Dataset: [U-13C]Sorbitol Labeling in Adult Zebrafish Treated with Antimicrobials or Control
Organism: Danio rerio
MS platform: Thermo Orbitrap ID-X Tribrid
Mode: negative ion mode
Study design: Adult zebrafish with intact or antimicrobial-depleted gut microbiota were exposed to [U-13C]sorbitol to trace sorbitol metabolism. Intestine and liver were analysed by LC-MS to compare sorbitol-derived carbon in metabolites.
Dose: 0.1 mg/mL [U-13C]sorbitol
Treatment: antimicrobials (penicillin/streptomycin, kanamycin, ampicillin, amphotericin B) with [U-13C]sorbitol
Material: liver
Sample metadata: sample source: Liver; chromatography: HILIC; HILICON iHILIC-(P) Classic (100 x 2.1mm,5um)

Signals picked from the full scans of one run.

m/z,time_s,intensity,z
156.999,121,1.8e4,-
169.017,121,5.0e3,-
146.967,121,3.6e3,-
80.975,121,2.6e3,-
121.031,122,1.0e4,-
173.083,122,3.8e3,-
173.423,122,3.1e3,-
177.093,122,2.5e3,-
337.238,122,2.4e3,-
143.021,123,4.5e3,-
143.035,123,2.8e4,-
154.998,123,7.0e3,-
120.038,124,1.3e4,-
155.005,124,9.4e3,-
242.178,124,6.6e3,-
789.528,124,3.5e3,-
120.035,124,2.4e3,-
171.103,125,4.3e4,-
68.996,125,3.1e3,-
114.935,125,3.1e3,-
87.004,125,2.7e3,-
112.052,126,2.1e4,-
211.061,126,5.4e3,-
102.057,126,3.8e3,-
82.041,126,3.0e3,-
816.556,126,2.7e3,-
253.219,126,2.5e3,-
790.540,126,3.1e4,1
746.514,126,9.3e3,1
786.509,126,5.4e3,-
248.080,126,5.4e3,-
353.217,126,2.6e3,-
776.524,126,2.5e3,-
762.509,127,3.3e4,-
766.540,127,1.3e4,1
764.524,127,1.1e4,1
788.524,127,7.3e3,-
534.299,127,3.3e3,-
113.000,127,3.2e3,-
243.012,127,6.0e3,-
389.164,128,3.5e3,-
742.540,128,3.1e3,-
763.512,129,1.3e4,-
141.020,129,8.8e3,-
736.493,129,5.2e3,-
199.172,129,3.7e3,-
787.512,129,2.7e3,-
389.291,129,2.1e4,-
115.077,129,6.1e3,-
87.009,129,4.6e3,-
337.236,129,3.3e3,-
112.052,130,2.1e4,-
352.213,130,6.3e3,-
154.999,130,4.3e3,-
171.068,130,2.9e3,-
201.115,130,2.6e3,-
191.109,130,2.4e3,-
100.934,132,7.3e3,-
116.072,132,3.4e3,-
365.268,132,2.9e3,-
179.046,133,2.8e4,1
166.054,133,5.6e3,-
185.154,133,3.2e3,-
240.972,133,3.1e3,-
351.221,133,9.9e3,1
417.323,134,2.4e4,1
141.021,134,7.4e3,-
441.225,134,6.4e3,1
871.692,134,6.2e3,1
390.294,134,4.7e3,-
155.008,134,2.9e3,-
87.004,134,2.3e3,-
396.349,135,7.5e3,-
172.959,135,6.0e3,-
193.110,135,5.6e3,-
112.989,135,4.1e3,-
193.086,135,3.6e3,-
141.022,135,3.4e3,-
379.252,135,6.9e3,-
116.931,135,4.5e3,-
116.931,135,3.5e3,-
211.099,135,2.5e3,-
193.083,136,8.2e3,-
799.599,136,3.4e3,-
724.988,137,1.6e4,2
737.494,137,6.4e3,-
748.486,137,6.2e3,-
739.003,137,4.8e3,-
154.087,137,4.8e4,-
238.108,137,3.3e4,-
248.973,137,2.9e4,-
339.200,137,2.7e4,1
554.346,137,2.6e4,1
911.564,137,2.2e4,1
256.236,137,1.9e4,-
196.025,137,1.9e4,-
147.030,137,1.3e4,-
189.088,137,1.2e4,-
240.969,137,1.1e4,-
907.533,137,1.0e4,-
265.148,137,9.1e3,-
94.990,137,8.0e3,-
295.191,137,7.9e3,-
760.513,137,7.9e3,-
221.082,137,7.0e3,-
626.346,137,6.8e3,-
285.135,137,6.6e3,-
307.166,137,6.5e3,-
871.534,137,5.7e3,-
241.217,137,5.6e3,-
253.216,137,5.2e3,-
236.096,137,5.1e3,-
116.035,137,5.0e3,-
95.025,137,4.4e3,-
341.269,137,4.1e3,-
101.061,138,5.1e4,-
806.497,138,4.6e4,1
171.066,138,4.3e4,-
229.058,138,4.1e4,-
163.076,138,4.1e4,-
159.066,138,4.0e4,-
532.323,138,4.0e4,-
613.303,138,3.8e4,1
227.092,138,3.8e4,-
297.153,138,3.7e4,-
169.087,138,3.3e4,-
384.149,138,3.2e4,1
236.004,138,2.9e4,-
132.827,138,2.8e4,-
117.929,138,2.8e4,-
285.126,138,2.8e4,-
132.825,138,2.7e4,-
149.061,138,2.7e4,-
243.009,138,2.3e4,-
857.518,138,2.3e4,1
180.030,138,2.2e4,-
167.035,138,2.2e4,-
199.097,138,2.1e4,-
227.128,138,2.1e4,-
545.315,138,2.0e4,1
211.097,138,2.0e4,-
909.549,138,1.9e4,1
157.050,138,1.8e4,-
294.179,138,1.7e4,-
517.284,138,1.7e4,-
136.991,138,1.7e4,-
524.278,138,1.7e4,-
173.009,138,1.7e4,-
284.267,138,1.7e4,-
513.289,138,1.7e4,-
125.899,138,1.6e4,-
152.071,138,1.6e4,-
201.076,138,1.6e4,-
88.004,138,1.6e4,-
899.565,138,1.5e4,1
208.986,138,1.5e4,-
202.079,138,1.5e4,-
881.519,138,1.5e4,-
220.065,138,1.5e4,-
201.025,138,1.5e4,-
217.108,138,1.4e4,-
229.108,138,1.3e4,-
810.528,138,1.3e4,-
151.040,138,1.3e4,-
832.513,138,1.2e4,1
183.102,138,1.2e4,-
265.056,138,1.2e4,-
75.009,138,1.2e4,-
132.929,138,1.2e4,-
309.170,138,1.2e4,-
281.248,138,1.2e4,-
181.087,138,1.2e4,-
197.082,138,1.2e4,-
202.028,138,1.2e4,-
848.544,138,1.1e4,1
820.513,138,1.1e4,-
213.113,138,1.1e4,-
243.087,138,1.0e4,-
163.040,138,1.0e4,-
199.170,138,1.0e4,-
229.071,138,1.0e4,-
862.560,138,1.0e4,1
156.005,138,1.0e4,-
261.134,138,1.0e4,-
155.035,138,1.0e4,-
133.077,138,1.0e4,-
580.363,138,9.8e3,-
788.544,138,9.5e3,-
215.129,138,9.3e3,-
231.124,138,9.2e3,-
214.833,138,9.1e3,-
501.288,138,9.0e3,-
133.076,138,8.7e3,-
183.992,138,8.0e3,-
229.144,138,8.0e3,-
179.034,138,7.9e3,-
221.155,138,7.7e3,-
169.050,138,7.6e3,-
213.963,138,7.4e3,-
127.077,138,7.4e3,-
